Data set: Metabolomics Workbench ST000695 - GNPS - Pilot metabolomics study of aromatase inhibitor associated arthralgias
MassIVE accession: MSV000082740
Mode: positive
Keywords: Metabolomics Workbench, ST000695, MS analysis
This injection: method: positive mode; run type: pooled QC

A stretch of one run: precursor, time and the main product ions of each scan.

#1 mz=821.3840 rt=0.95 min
| m/z | rel. int. |
|---|---|
| 159.1378 | 2 |
| 407.1266 | 2 |
| 407.1800 | 83 |
| 423.1675 | 3 |
| 437.1918 | 100 |
| 449.1559 | 2 |
| 450.1511 | 3 |
| 453.1675 | 12 |
| 804.5775 | 5 |
| 818.9602 | 3 |
| 821.3793 | 33 |

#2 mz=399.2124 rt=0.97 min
| m/z | rel. int. |
|---|---|
| 57.0735 | 2 |
| 83.0507 | 3 |
| 119.0853 | 15 |
| 119.0969 | 2 |
| 129.0637 | 2 |
| 129.0747 | 2 |
| 175.0117 | 8 |
| 199.0745 | 6 |
| 227.0460 | 11 |
| 235.1462 | 4 |
| 257.0533 | 3 |
| 279.1280 | 4 |
| 283.1095 | 7 |
| 287.0668 | 23 |
| 296.2957 | 4 |
| 299.1617 | 5 |
| 338.9669 | 4 |
| 343.1296 | 100 |

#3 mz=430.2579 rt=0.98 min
| m/z | rel. int. |
|---|---|
| 105.0688 | 4 |
| 119.0873 | 4 |
| 133.0646 | 100 |
| 199.1168 | 2 |
| 233.1168 | 4 |
| 251.1270 | 79 |
| 263.1282 | 3 |
| 279.1219 | 13 |
| 385.1991 | 19 |
| 395.1896 | 2 |
| 395.3367 | 3 |
| 413.1927 | 22 |
| 430.2579 | 70 |

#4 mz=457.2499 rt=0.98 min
| m/z | rel. int. |
|---|---|
| 59.0630 | 22 |
| 119.0835 | 4 |
| 133.0971 | 2 |
| 133.1079 | 1 |
| 134.9742 | 1 |
| 156.1360 | 2 |
| 159.1136 | 1 |
| 161.1321 | 12 |
| 230.2491 | 1 |
| 292.9980 | 1 |
| 337.1944 | 4 |
| 337.2145 | 4 |
| 396.9880 | 1 |
| 397.2383 | 3 |
| 423.2293 | 2 |
| 440.2654 | 3 |
| 440.3439 | 5 |
| 457.2506 | 100 |

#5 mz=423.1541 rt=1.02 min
| m/z | rel. int. |
|---|---|
| 81.0723 | 1 |
| 83.0488 | 2 |
| 85.0296 | 1 |
| 109.1021 | 1 |
| 176.0191 | 2 |
| 214.9691 | 2 |
| 214.9857 | 1 |
| 293.0319 | 3 |
| 349.0978 | 7 |
| 350.0981 | 19 |
| 360.2980 | 1 |
| 405.1524 | 5 |
| 406.1609 | 31 |
| 423.1536 | 100 |

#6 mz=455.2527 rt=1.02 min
| m/z | rel. int. |
|---|---|
| 59.0628 | 27 |
| 274.9308 | 4 |
| 337.2011 | 2 |
| 337.2296 | 1 |
| 420.3065 | 5 |
| 455.2524 | 100 |

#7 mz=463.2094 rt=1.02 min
| m/z | rel. int. |
|---|---|
| 59.0628 | 23 |
| 418.2085 | 4 |
| 433.1985 | 1 |
| 463.2116 | 100 |

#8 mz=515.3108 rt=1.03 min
| m/z | rel. int. |
|---|---|
| 59.0632 | 14 |
| 100.1138 | 4 |
| 101.1175 | 1 |
| 119.0873 | 1 |
| 174.1368 | 1 |
| 262.2536 | 1 |
| 321.2377 | 2 |
| 497.2936 | 2 |
| 498.2581 | 1 |
| 498.3737 | 2 |
| 515.3104 | 100 |

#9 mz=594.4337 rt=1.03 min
| m/z | rel. int. |
|---|---|
| 89.0608 | 5 |
| 103.0748 | 4 |
| 119.0831 | 3 |
| 133.0880 | 2 |
| 147.0985 | 2 |
| 173.1559 | 3 |
| 189.1458 | 3 |
| 195.0369 | 8 |
| 263.7115 | 3 |
| 281.1480 | 5 |
| 349.2504 | 2 |
| 467.1459 | 11 |
| 467.1726 | 6 |
| 577.2649 | 15 |
| 577.2858 | 4 |
| 577.2972 | 3 |
| 585.9119 | 20 |
| 594.4315 | 100 |

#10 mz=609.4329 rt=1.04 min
| m/z | rel. int. |
|---|---|
| 59.0500 | 3 |
| 103.0763 | 3 |
| 116.9659 | 5 |
| 133.0894 | 4 |
| 134.9769 | 3 |
| 152.9969 | 3 |
| 159.1406 | 3 |
| 173.1483 | 2 |
| 195.0347 | 100 |
| 230.2652 | 3 |
| 235.1545 | 3 |
| 437.1915 | 5 |
| 600.9258 | 16 |
| 609.4383 | 80 |

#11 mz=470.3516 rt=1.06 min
| m/z | rel. int. |
|---|---|
| 104.1079 | 11 |
| 161.1190 | 12 |
| 184.0714 | 32 |
| 185.0742 | 19 |
| 186.0752 | 9 |
| 371.3367 | 9 |
| 389.3412 | 60 |
| 399.3198 | 10 |
| 416.3691 | 20 |
| 417.3324 | 77 |
| 435.3500 | 50 |
| 452.2940 | 22 |
| 453.1076 | 10 |
| 453.2997 | 11 |
| 453.3171 | 25 |
| 453.3492 | 65 |
| 461.8429 | 13 |
| 470.3506 | 100 |

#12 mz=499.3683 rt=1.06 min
| m/z | rel. int. |
|---|---|
| 59.0519 | 6 |
| 59.0595 | 1 |
| 59.0658 | 2 |
| 100.1135 | 11 |
| 133.0888 | 3 |
| 147.1002 | 10 |
| 159.1345 | 8 |
| 482.3604 | 14 |
| 490.8423 | 11 |
| 490.8627 | 45 |
| 499.3758 | 100 |

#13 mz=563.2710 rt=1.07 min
| m/z | rel. int. |
|---|---|
| 59.0630 | 13 |
| 116.9629 | 1 |
| 116.9708 | 4 |
| 195.0361 | 21 |
| 503.2930 | 1 |
| 561.4399 | 3 |
| 563.2724 | 100 |

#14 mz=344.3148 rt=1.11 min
| m/z | rel. int. |
|---|---|
| 129.0686 | 4 |
| 152.0590 | 6 |
| 153.0665 | 5 |
| 157.0985 | 5 |
| 185.1332 | 6 |
| 207.1220 | 5 |
| 215.0214 | 6 |
| 228.0995 | 8 |
| 233.0359 | 3 |
| 251.0472 | 5 |
| 302.9317 | 3 |
| 309.2222 | 6 |
| 309.2360 | 4 |
| 326.2284 | 4 |
| 326.2433 | 13 |
| 327.0780 | 100 |
| 327.2041 | 11 |
| 344.3164 | 23 |

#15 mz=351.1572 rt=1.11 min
| m/z | rel. int. |
|---|---|
| 149.0245 | 8 |
| 165.0698 | 18 |
| 193.0670 | 61 |
| 233.0675 | 3 |
| 259.0768 | 22 |
| 274.9363 | 11 |
| 277.0863 | 100 |
| 319.2227 | 59 |
| 351.1536 | 9 |

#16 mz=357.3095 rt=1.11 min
| m/z | rel. int. |
|---|---|
| 59.0625 | 100 |
| 128.0587 | 2 |
| 130.0750 | 4 |
| 227.0424 | 48 |
| 228.0501 | 33 |
| 235.1481 | 6 |
| 283.1115 | 29 |
| 284.1108 | 70 |
| 340.1761 | 91 |
| 340.2586 | 14 |

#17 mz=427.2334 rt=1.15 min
| m/z | rel. int. |
|---|---|
| 59.0623 | 40 |
| 103.0756 | 2 |
| 133.0638 | 1 |
| 395.1960 | 6 |
| 410.2188 | 8 |
| 410.2874 | 10 |
| 427.2361 | 100 |

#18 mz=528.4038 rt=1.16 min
| m/z | rel. int. |
|---|---|
| 89.0610 | 4 |
| 117.0901 | 2 |
| 133.0878 | 8 |
| 177.1124 | 10 |
| 229.2199 | 6 |
| 273.2435 | 2 |
| 315.2761 | 3 |
| 335.2612 | 5 |
| 371.2266 | 18 |
| 387.2506 | 9 |
| 457.3566 | 4 |
| 475.3704 | 3 |
| 493.3811 | 17 |
| 511.3385 | 3 |
| 511.3812 | 39 |
| 526.7136 | 3 |
| 526.7281 | 2 |
| 528.4080 | 100 |

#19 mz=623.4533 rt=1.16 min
| m/z | rel. int. |
|---|---|
| 59.0540 | 4 |
| 89.0596 | 2 |
| 119.0889 | 3 |
| 133.0872 | 2 |
| 145.1189 | 4 |
| 147.1064 | 3 |
| 159.1379 | 4 |
| 203.1698 | 2 |
| 217.1780 | 3 |
| 319.2492 | 2 |
| 327.0722 | 3 |
| 381.2413 | 3 |
| 407.2941 | 2 |
| 451.3275 | 2 |
| 456.3245 | 2 |
| 600.4448 | 3 |
| 614.9371 | 22 |
| 623.4529 | 100 |

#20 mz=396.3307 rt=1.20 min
| m/z | rel. int. |
|---|---|
| 57.0720 | 6 |
| 71.0870 | 4 |
| 89.0612 | 11 |
| 101.0598 | 14 |
| 113.1308 | 5 |
| 133.0854 | 19 |
| 149.0219 | 62 |
| 177.1091 | 6 |
| 239.1494 | 46 |
| 249.0804 | 9 |
| 261.1469 | 8 |
| 274.9287 | 3 |
| 277.0835 | 3 |
| 355.1670 | 4 |
| 379.2056 | 9 |
| 379.2259 | 10 |
| 379.3026 | 100 |
| 396.3277 | 91 |

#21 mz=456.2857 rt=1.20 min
| m/z | rel. int. |
|---|---|
| 59.0630 | 10 |
| 60.0652 | 2 |
| 98.0964 | 4 |
| 119.0899 | 1 |
| 156.1377 | 21 |
| 396.1728 | 1 |
| 397.1904 | 4 |
| 421.3395 | 2 |
| 439.3206 | 1 |
| 439.3461 | 4 |
| 447.8276 | 1 |
| 456.2859 | 100 |

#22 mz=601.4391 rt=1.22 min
| m/z | rel. int. |
|---|---|
| 59.0506 | 4 |
| 87.0796 | 2 |
| 89.0589 | 3 |
| 147.1017 | 1 |
| 159.1368 | 2 |
| 191.1289 | 4 |
| 217.1820 | 4 |
| 219.1638 | 1 |
| 274.2662 | 6 |
| 321.2291 | 1 |
| 358.2190 | 1 |
| 503.3004 | 4 |
| 566.4522 | 3 |
| 584.4520 | 6 |
| 592.9236 | 13 |
| 601.4391 | 100 |

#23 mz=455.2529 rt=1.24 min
| m/z | rel. int. |
|---|---|
| 59.0628 | 100 |
| 274.9350 | 4 |
| 395.1793 | 3 |
| 395.2480 | 2 |
| 401.3290 | 2 |
| 446.8383 | 2 |
| 455.2493 | 100 |

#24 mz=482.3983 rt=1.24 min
| m/z | rel. int. |
|---|---|
| 86.0989 | 8 |
| 89.0603 | 4 |
| 104.1049 | 5 |
| 124.9978 | 11 |
| 133.0890 | 5 |
| 177.1169 | 7 |
| 184.0728 | 100 |
| 283.1734 | 23 |
| 299.2712 | 4 |
| 393.3123 | 7 |
| 401.3341 | 9 |
| 411.3358 | 4 |
| 429.3397 | 7 |
| 447.3419 | 29 |
| 464.3350 | 4 |
| 464.3700 | 5 |
| 465.3531 | 27 |
| 482.4020 | 29 |

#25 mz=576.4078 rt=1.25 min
| m/z | rel. int. |
|---|---|
| 133.0839 | 4 |
| 133.0914 | 6 |
| 165.0863 | 1 |
| 184.0728 | 3 |
| 195.0336 | 5 |
| 196.0421 | 5 |
| 280.1582 | 2 |
| 447.2488 | 14 |
| 457.2278 | 2 |
| 479.3796 | 10 |
| 499.1234 | 12 |
| 518.3239 | 5 |
| 559.2427 | 10 |
| 559.3820 | 39 |
| 576.4018 | 100 |

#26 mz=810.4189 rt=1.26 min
| m/z | rel. int. |
|---|---|
| 207.1005 | 4 |
| 263.1299 | 5 |
| 397.2011 | 100 |
| 414.2243 | 5 |
| 616.1716 | 82 |
| 793.5316 | 2 |
| 810.4149 | 8 |

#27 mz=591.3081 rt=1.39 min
| m/z | rel. int. |
|---|---|
| 59.0624 | 4 |
| 133.0841 | 2 |
| 195.0356 | 14 |
| 247.2138 | 2 |
| 335.2574 | 2 |
| 337.0222 | 3 |
| 368.0747 | 2 |
| 393.0891 | 9 |
| 447.2533 | 2 |
| 448.2627 | 3 |
| 449.1338 | 5 |
| 449.1588 | 4 |
| 532.2511 | 18 |
| 546.3521 | 3 |
| 573.4706 | 3 |
| 574.2312 | 7 |
| 574.4008 | 14 |
| 591.3068 | 100 |

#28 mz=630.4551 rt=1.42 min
| m/z | rel. int. |
|---|---|
| 59.0500 | 10 |
| 133.0849 | 24 |
| 173.1521 | 9 |
| 177.1166 | 11 |
| 184.0706 | 24 |
| 217.1849 | 7 |
| 287.2635 | 12 |
| 299.2591 | 16 |
| 459.2695 | 15 |
| 520.3198 | 16 |
| 572.3395 | 100 |
| 572.3649 | 17 |
| 576.0739 | 17 |
| 613.4237 | 17 |
| 613.4481 | 45 |
| 613.4791 | 23 |
| 621.9491 | 35 |
| 622.4473 | 17 |

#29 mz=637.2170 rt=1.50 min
| m/z | rel. int. |
|---|---|
| 59.0622 | 11 |
| 184.0708 | 3 |
| 195.0355 | 5 |
| 219.1672 | 1 |
| 349.1592 | 2 |
| 417.2354 | 1 |
| 427.2040 | 1 |
| 443.1853 | 2 |
| 496.3396 | 1 |
| 517.3375 | 3 |
| 533.1792 | 4 |
| 533.1929 | 2 |
| 539.8062 | 1 |
| 559.3657 | 4 |
| 577.2604 | 4 |
| 577.3750 | 11 |
| 620.3395 | 2 |
| 637.2180 | 100 |

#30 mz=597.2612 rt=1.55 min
| m/z | rel. int. |
|---|---|
| 116.9678 | 9 |
| 195.0356 | 100 |
| 524.1133 | 7 |
| 580.1667 | 14 |
| 597.2651 | 22 |

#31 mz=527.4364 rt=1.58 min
| m/z | rel. int. |
|---|---|
| 59.0619 | 21 |
| 104.1093 | 2 |
| 113.1006 | 1 |
| 133.0885 | 8 |
| 177.1118 | 3 |
| 195.0366 | 5 |
| 211.1323 | 1 |
| 217.0152 | 1 |
| 219.1766 | 4 |
| 239.0105 | 1 |
| 327.1974 | 4 |
| 328.2086 | 10 |
| 473.1902 | 3 |
| 510.2410 | 1 |
| 510.3788 | 11 |
| 527.4387 | 100 |

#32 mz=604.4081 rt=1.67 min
| m/z | rel. int. |
|---|---|
| 104.1075 | 2 |
| 184.0723 | 11 |
| 507.3219 | 3 |
| 528.3406 | 6 |
| 546.3539 | 100 |
| 587.4091 | 6 |

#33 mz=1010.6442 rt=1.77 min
| m/z | rel. int. |
|---|---|
| 104.1070 | 9 |
| 459.2524 | 9 |
| 496.3405 | 31 |
| 498.3403 | 3 |
| 510.3525 | 5 |
| 518.3239 | 100 |
| 520.3261 | 3 |
| 522.3611 | 5 |
| 534.2960 | 45 |
| 535.3025 | 3 |
| 544.3409 | 22 |
| 550.3241 | 4 |
| 728.3094 | 3 |
| 762.9752 | 3 |
| 811.5048 | 6 |
| 991.6666 | 13 |
| 993.6937 | 3 |
| 1007.4379 | 5 |

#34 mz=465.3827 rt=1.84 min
| m/z | rel. int. |
|---|---|
| 59.0623 | 11 |
| 119.0841 | 4 |
| 195.0358 | 4 |
| 197.0725 | 5 |
| 220.1255 | 11 |
| 223.1643 | 4 |
| 235.1465 | 29 |
| 237.1608 | 4 |
| 315.1487 | 7 |
| 331.1479 | 6 |
| 343.1923 | 11 |
| 345.1929 | 10 |
| 402.3421 | 6 |
| 412.3264 | 8 |
| 429.3293 | 5 |
| 430.3572 | 6 |
| 448.3469 | 12 |
| 465.3878 | 100 |

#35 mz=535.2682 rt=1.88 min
| m/z | rel. int. |
|---|---|
| 59.0632 | 15 |
| 104.1075 | 2 |
| 119.0874 | 5 |
| 120.0889 | 1 |
| 184.0701 | 1 |
| 195.0366 | 5 |
| 255.1645 | 2 |
| 263.0920 | 1 |
| 263.1270 | 1 |
| 341.2650 | 19 |
| 414.9646 | 2 |
| 435.1833 | 2 |
| 464.3562 | 2 |
| 475.3262 | 2 |
| 477.2281 | 1 |
| 517.6299 | 3 |
| 518.2605 | 27 |
| 535.2689 | 100 |

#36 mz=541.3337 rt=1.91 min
| m/z | rel. int. |
|---|---|
| 104.1078 | 7 |
| 195.0427 | 4 |
| 203.1488 | 7 |
| 219.1723 | 8 |
| 219.1803 | 9 |
| 261.0093 | 3 |
| 281.2450 | 5 |
| 317.2702 | 9 |
| 457.2021 | 4 |
| 496.3417 | 12 |
| 499.0919 | 5 |
| 500.2037 | 7 |
| 504.3434 | 19 |
| 505.4278 | 9 |
| 506.4406 | 8 |
| 523.4301 | 15 |
| 524.4360 | 5 |
| 541.3320 | 100 |

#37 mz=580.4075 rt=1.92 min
| m/z | rel. int. |
|---|---|
| 104.1069 | 3 |
| 184.0737 | 12 |
| 497.0902 | 3 |
| 504.3438 | 7 |
| 522.3529 | 100 |
| 539.1382 | 3 |
| 580.4044 | 13 |

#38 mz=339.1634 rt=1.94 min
| m/z | rel. int. |
|---|---|
| 98.9735 | 5 |
| 124.9687 | 7 |
| 126.9862 | 5 |
| 158.9742 | 8 |
| 158.9948 | 8 |
| 169.0265 | 5 |
| 172.9901 | 13 |
| 184.9909 | 10 |
| 187.0012 | 9 |
| 201.0190 | 7 |
| 213.0207 | 8 |
| 219.0190 | 6 |
| 225.0316 | 6 |
| 227.0373 | 12 |
| 241.0577 | 10 |
| 255.0605 | 6 |
| 337.1343 | 5 |
| 339.1656 | 100 |

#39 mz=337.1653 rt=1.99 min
| m/z | rel. int. |
|---|---|
| 122.9752 | 7 |
| 140.9878 | 9 |
| 151.0040 | 6 |
| 151.0955 | 14 |
| 152.0982 | 12 |
| 165.0165 | 8 |
| 166.9947 | 7 |
| 167.0374 | 9 |
| 170.9946 | 28 |
| 182.9970 | 8 |
| 185.0127 | 20 |
| 199.0234 | 16 |
| 211.0279 | 8 |
| 225.0420 | 13 |
| 239.0619 | 12 |
| 319.1902 | 22 |
| 320.2809 | 9 |
| 337.1653 | 100 |

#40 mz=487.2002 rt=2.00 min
| m/z | rel. int. |
|---|---|
| 171.1362 | 4 |
| 219.0532 | 10 |
| 353.1358 | 16 |
| 487.1985 | 100 |

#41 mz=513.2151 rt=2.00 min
| m/z | rel. int. |
|---|---|
| 184.0726 | 2 |
| 457.1504 | 100 |
| 513.2149 | 29 |

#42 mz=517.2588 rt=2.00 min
| m/z | rel. int. |
|---|---|
| 119.0873 | 46 |
| 133.0636 | 4 |
| 323.1751 | 5 |
| 457.2795 | 5 |
| 458.2865 | 22 |
| 499.3763 | 11 |
| 500.2994 | 34 |
| 517.2598 | 100 |

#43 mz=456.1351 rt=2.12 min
| m/z | rel. int. |
|---|---|
| 299.0274 | 10 |
| 340.7121 | 3 |
| 349.2247 | 2 |
| 359.0475 | 3 |
| 369.0657 | 7 |
| 399.0786 | 89 |
| 415.1072 | 37 |
| 417.0896 | 4 |
| 433.1192 | 27 |
| 443.1147 | 17 |
| 456.1356 | 100 |

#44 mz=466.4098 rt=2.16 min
| m/z | rel. int. |
|---|---|
| 89.0589 | 2 |
| 133.0841 | 4 |
| 173.1342 | 3 |
| 177.1121 | 2 |
| 189.1682 | 1 |
| 195.1239 | 2 |
| 239.1473 | 19 |
| 259.0120 | 2 |
| 279.2357 | 3 |
| 315.2664 | 2 |
| 395.3270 | 2 |
| 403.3564 | 13 |
| 413.3432 | 10 |
| 421.3490 | 6 |
| 431.3549 | 14 |
| 449.1660 | 1 |
| 449.3583 | 14 |
| 466.4095 | 100 |

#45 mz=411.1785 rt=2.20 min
| m/z | rel. int. |
|---|---|
| 116.9678 | 11 |
| 133.0646 | 100 |
| 149.0190 | 36 |
| 177.1113 | 17 |
| 195.0345 | 33 |
| 215.1066 | 12 |
| 234.1890 | 12 |
| 296.1906 | 18 |
| 304.7033 | 34 |
| 311.0106 | 18 |
| 394.3494 | 16 |

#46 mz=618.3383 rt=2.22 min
| m/z | rel. int. |
|---|---|
| 88.0756 | 9 |
| 119.0846 | 13 |
| 133.0662 | 3 |
| 235.1402 | 2 |
| 253.1663 | 2 |
| 263.1243 | 7 |
| 307.1119 | 2 |
| 377.0876 | 1 |
| 397.2016 | 5 |
| 411.1755 | 2 |
| 411.1958 | 2 |
| 487.2547 | 1 |
| 531.2708 | 37 |
| 618.3426 | 100 |

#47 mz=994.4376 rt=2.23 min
| m/z | rel. int. |
|---|---|
| 377.0902 | 22 |
| 433.1520 | 40 |
| 487.6566 | 3 |
| 489.2164 | 100 |
| 506.2440 | 28 |
| 865.3030 | 14 |
| 921.3621 | 4 |
| 977.4182 | 10 |
| 994.4509 | 32 |

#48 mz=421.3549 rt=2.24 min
| m/z | rel. int. |
|---|---|
| 89.0610 | 5 |
| 133.0862 | 27 |
| 135.1185 | 9 |
| 148.1193 | 3 |
| 149.0198 | 12 |
| 164.9643 | 10 |
| 186.0921 | 7 |
| 239.1504 | 100 |
| 275.0186 | 8 |
| 326.0364 | 55 |
| 330.1881 | 18 |
| 361.1841 | 7 |
| 361.2249 | 14 |
| 386.2269 | 15 |
| 404.2307 | 20 |
| 404.2914 | 10 |

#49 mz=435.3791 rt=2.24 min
| m/z | rel. int. |
|---|---|
| 59.0630 | 44 |
| 147.0160 | 9 |
| 165.0331 | 7 |
| 183.0471 | 16 |
| 215.1404 | 3 |
| 217.1469 | 6 |
| 223.0475 | 4 |
| 225.0561 | 6 |
| 229.0013 | 18 |
| 273.2206 | 5 |
| 337.1823 | 4 |
| 375.3255 | 7 |
| 378.0930 | 10 |
| 379.0851 | 8 |
| 379.1007 | 15 |
| 418.2200 | 10 |
| 418.3458 | 9 |
| 435.3747 | 100 |

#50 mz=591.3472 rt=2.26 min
| m/z | rel. int. |
|---|---|
| 59.0626 | 100 |
| 60.0654 | 13 |
| 339.2518 | 21 |
| 355.2845 | 10 |
| 471.1458 | 5 |
| 531.1630 | 25 |
| 550.1597 | 10 |
| 556.4280 | 5 |
| 573.4264 | 5 |
| 574.4570 | 14 |
| 589.4901 | 6 |

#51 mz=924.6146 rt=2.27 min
| m/z | rel. int. |
|---|---|
| 195.1214 | 29 |
| 377.3245 | 60 |
| 393.0856 | 3 |
| 394.3520 | 100 |
| 531.2718 | 6 |
| 847.5983 | 4 |
| 924.6080 | 8 |

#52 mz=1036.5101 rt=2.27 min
| m/z | rel. int. |
|---|---|
| 119.0851 | 4 |
| 263.1263 | 3 |
| 307.1151 | 3 |
| 397.2021 | 6 |
| 411.1718 | 3 |
| 506.3597 | 2 |
| 531.2714 | 100 |
| 547.2634 | 3 |
| 548.2982 | 36 |
| 1036.5051 | 31 |

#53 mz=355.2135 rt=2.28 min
| m/z | rel. int. |
|---|---|
| 295.1943 | 100 |
| 313.2060 | 28 |
| 355.2185 | 10 |

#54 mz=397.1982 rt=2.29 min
| m/z | rel. int. |
|---|---|
| 119.0856 | 36 |
| 149.0228 | 10 |
| 158.9751 | 9 |
| 160.9904 | 10 |
| 172.9890 | 22 |
| 175.0035 | 12 |
| 187.0088 | 12 |
| 197.1273 | 11 |
| 295.1927 | 17 |
| 296.1978 | 59 |
| 314.2075 | 18 |
| 315.1648 | 100 |
| 333.1693 | 9 |
| 333.1837 | 9 |
| 356.1894 | 36 |
| 356.2149 | 11 |
| 374.2015 | 13 |
| 380.2166 | 8 |

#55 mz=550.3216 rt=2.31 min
| m/z | rel. int. |
|---|---|
| 119.0854 | 24 |
| 120.0893 | 8 |
| 133.0647 | 4 |
| 237.1639 | 4 |
| 263.1270 | 2 |
| 264.1310 | 4 |
| 265.1321 | 2 |
| 309.1289 | 3 |
| 356.2842 | 3 |
| 398.2047 | 3 |
| 399.2071 | 5 |
| 413.1898 | 4 |
| 490.2271 | 4 |
| 509.1959 | 3 |
| 533.2820 | 100 |

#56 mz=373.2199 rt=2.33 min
| m/z | rel. int. |
|---|---|
| 158.9789 | 7 |
| 160.9877 | 9 |
| 172.9966 | 10 |
| 175.0075 | 10 |
| 245.2240 | 6 |
| 246.2286 | 19 |
| 263.2287 | 16 |
| 264.2438 | 34 |
| 295.2008 | 29 |
| 313.2044 | 26 |
| 315.1606 | 69 |
| 332.1898 | 33 |
| 337.2675 | 6 |
| 338.2773 | 23 |
| 350.2065 | 8 |
| 356.1939 | 11 |
| 356.2892 | 27 |
| 373.2188 | 100 |

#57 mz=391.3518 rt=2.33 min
| m/z | rel. int. |
|---|---|
| 59.0631 | 57 |
| 113.1321 | 3 |
| 149.0212 | 31 |
| 167.0033 | 7 |
| 167.0363 | 8 |
| 177.0881 | 2 |
| 195.0354 | 14 |
| 196.0391 | 2 |
| 197.0376 | 2 |
| 197.0492 | 5 |
| 263.1665 | 2 |
| 328.2722 | 7 |
| 374.2268 | 1 |
| 391.3557 | 100 |

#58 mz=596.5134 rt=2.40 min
| m/z | rel. int. |
|---|---|
| 195.0361 | 13 |
| 402.1968 | 36 |
| 431.3653 | 16 |
| 436.3461 | 11 |
| 450.3726 | 10 |
| 497.2753 | 12 |
| 524.3638 | 13 |
| 525.4629 | 18 |
| 536.1897 | 15 |
| 542.4590 | 14 |
| 543.4664 | 34 |
| 543.4941 | 16 |
| 560.4719 | 62 |
| 561.3740 | 11 |
| 561.4528 | 11 |
| 561.4856 | 100 |
| 578.4883 | 96 |
| 579.4834 | 15 |

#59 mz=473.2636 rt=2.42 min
| m/z | rel. int. |
|---|---|
| 59.0642 | 25 |
| 59.0866 | 2 |
| 116.9668 | 9 |
| 195.0218 | 3 |
| 195.0349 | 9 |
| 237.0804 | 2 |
| 279.0922 | 3 |
| 279.1105 | 1 |
| 295.1915 | 6 |
| 413.2408 | 5 |
| 473.2622 | 100 |

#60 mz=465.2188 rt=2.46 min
| m/z | rel. int. |
|---|---|
| 119.0884 | 8 |
| 131.0873 | 3 |
| 145.0983 | 3 |
| 149.0461 | 3 |
| 195.0361 | 3 |
| 197.0680 | 7 |
| 220.1243 | 45 |
| 223.1452 | 21 |
| 225.0748 | 6 |
| 235.1474 | 99 |
| 236.1161 | 4 |
| 237.1664 | 15 |
| 251.1404 | 6 |
| 281.1107 | 11 |
| 299.1190 | 4 |
| 313.1303 | 6 |
| 331.1451 | 100 |
| 361.1977 | 3 |

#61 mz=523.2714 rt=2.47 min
| m/z | rel. int. |
|---|---|
| 59.0623 | 17 |
| 184.0717 | 8 |
| 185.0742 | 1 |
| 195.0352 | 1 |
| 201.1621 | 1 |
| 235.1491 | 4 |
| 237.1767 | 1 |
| 327.1994 | 3 |
| 331.1422 | 8 |
| 403.2076 | 20 |
| 421.2271 | 2 |
| 445.4048 | 1 |
| 447.2938 | 2 |
| 463.2100 | 8 |
| 505.4154 | 5 |
| 505.4414 | 3 |
| 506.3739 | 2 |
| 523.2723 | 100 |

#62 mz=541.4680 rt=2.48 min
| m/z | rel. int. |
|---|---|
| 89.0602 | 19 |
| 90.0633 | 4 |
| 133.0854 | 31 |
| 134.0889 | 9 |
| 177.1109 | 15 |
| 178.1146 | 6 |
| 221.1384 | 5 |
| 222.1417 | 2 |
| 239.1478 | 5 |
| 240.1512 | 2 |
| 283.1716 | 4 |
| 284.1792 | 3 |
| 327.2005 | 93 |
| 328.2038 | 100 |
| 506.4324 | 4 |
| 524.4226 | 34 |

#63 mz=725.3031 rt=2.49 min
| m/z | rel. int. |
|---|---|
| 116.9684 | 6 |
| 134.9740 | 2 |
| 152.9895 | 2 |
| 195.0347 | 100 |
| 434.2259 | 4 |
| 441.7562 | 9 |
| 442.0009 | 6 |
| 442.2703 | 17 |
| 442.7668 | 12 |
| 442.9833 | 8 |
| 524.3781 | 3 |
| 525.3691 | 4 |
| 531.2818 | 8 |
| 531.3918 | 3 |
| 546.3490 | 7 |
| 583.3907 | 3 |
| 583.8834 | 2 |
| 725.3019 | 60 |

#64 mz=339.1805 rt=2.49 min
| m/z | rel. int. |
|---|---|
| 98.9767 | 7 |
| 110.9759 | 7 |
| 112.9917 | 7 |
| 152.9884 | 12 |
| 156.9820 | 12 |
| 158.9954 | 18 |
| 165.0184 | 12 |
| 170.9982 | 32 |
| 185.0107 | 47 |
| 199.0006 | 13 |
| 199.0267 | 31 |
| 209.0849 | 10 |
| 219.0139 | 10 |
| 219.0641 | 10 |
| 223.1037 | 21 |
| 321.2083 | 100 |
| 321.2258 | 33 |
| 337.1780 | 17 |

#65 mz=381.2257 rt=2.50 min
| m/z | rel. int. |
|---|---|
| 168.0422 | 2 |
| 170.9959 | 3 |
| 185.0096 | 3 |
| 186.0134 | 3 |
| 321.2100 | 100 |
| 322.2099 | 2 |
| 338.1725 | 2 |
| 339.2227 | 20 |
| 340.1854 | 12 |
| 381.2299 | 9 |

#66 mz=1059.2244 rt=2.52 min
| m/z | rel. int. |
|---|---|
| 104.1092 | 1 |
| 184.0684 | 1 |
| 506.3393 | 1 |
| 524.3712 | 12 |
| 525.3742 | 5 |
| 546.3542 | 3 |
| 547.3582 | 2 |
| 797.5438 | 1 |
| 805.0310 | 1 |
| 870.8171 | 1 |
| 1042.5712 | 1 |
| 1047.7402 | 15 |
| 1048.7335 | 6 |
| 1048.7634 | 2 |
| 1049.7699 | 1 |
| 1055.8202 | 1 |
| 1059.2202 | 100 |

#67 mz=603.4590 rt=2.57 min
| m/z | rel. int. |
|---|---|
| 321.2102 | 100 |
| 339.2205 | 20 |
| 603.4651 | 72 |

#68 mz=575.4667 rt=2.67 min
| m/z | rel. int. |
|---|---|
| 157.0822 | 10 |
| 161.1411 | 11 |
| 232.9840 | 29 |
| 250.9933 | 13 |
| 265.2156 | 10 |
| 389.3329 | 21 |
| 403.3557 | 42 |
| 461.3621 | 40 |
| 461.3866 | 13 |
| 479.1956 | 5 |
| 515.2365 | 100 |
| 521.4243 | 5 |
| 557.4546 | 71 |
| 575.4750 | 77 |

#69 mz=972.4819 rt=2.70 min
| m/z | rel. int. |
|---|---|
| 525.1809 | 2 |
| 581.2418 | 16 |
| 637.3045 | 100 |
| 638.3091 | 3 |
| 654.3311 | 25 |
| 972.4824 | 15 |

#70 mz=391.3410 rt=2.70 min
| m/z | rel. int. |
|---|---|
| 71.0865 | 2 |
| 89.0634 | 16 |
| 107.0696 | 5 |
| 133.0866 | 19 |
| 149.0226 | 63 |
| 151.0987 | 4 |
| 167.0262 | 5 |
| 167.0494 | 9 |
| 177.1177 | 3 |
| 195.1212 | 100 |
| 251.0431 | 10 |
| 251.0655 | 3 |
| 279.1605 | 4 |
| 338.3134 | 4 |
| 391.3456 | 60 |

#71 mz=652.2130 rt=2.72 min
| m/z | rel. int. |
|---|---|
| 184.0768 | 6 |
| 321.2050 | 7 |
| 579.2180 | 9 |
| 635.2903 | 100 |

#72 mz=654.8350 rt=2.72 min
| m/z | rel. int. |
|---|---|
| 337.0237 | 8 |
| 393.0864 | 8 |
| 469.1173 | 4 |
| 525.1794 | 24 |
| 526.1832 | 7 |
| 581.2406 | 74 |
| 582.2460 | 30 |
| 637.3020 | 100 |
| 638.3075 | 79 |

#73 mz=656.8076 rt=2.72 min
| m/z | rel. int. |
|---|---|
| 525.1777 | 3 |
| 526.1791 | 4 |
| 527.1852 | 9 |
| 581.2394 | 9 |
| 582.2452 | 11 |
| 583.2475 | 40 |
| 584.2498 | 4 |
| 637.3026 | 23 |
| 638.3079 | 3 |
| 639.3106 | 100 |
| 640.3110 | 11 |
| 654.3311 | 3 |
| 656.8087 | 5 |

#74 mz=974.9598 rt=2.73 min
| m/z | rel. int. |
|---|---|
| 525.1757 | 3 |
| 581.2428 | 16 |
| 582.2444 | 3 |
| 583.2459 | 3 |
| 637.3020 | 100 |
| 638.3069 | 25 |
| 639.3088 | 16 |
| 640.3146 | 9 |
| 641.3111 | 3 |
| 654.3282 | 16 |
| 655.3315 | 4 |
| 656.3340 | 3 |
| 657.3294 | 2 |
| 659.2840 | 63 |
| 660.2909 | 2 |
| 966.4392 | 6 |
| 974.9592 | 59 |
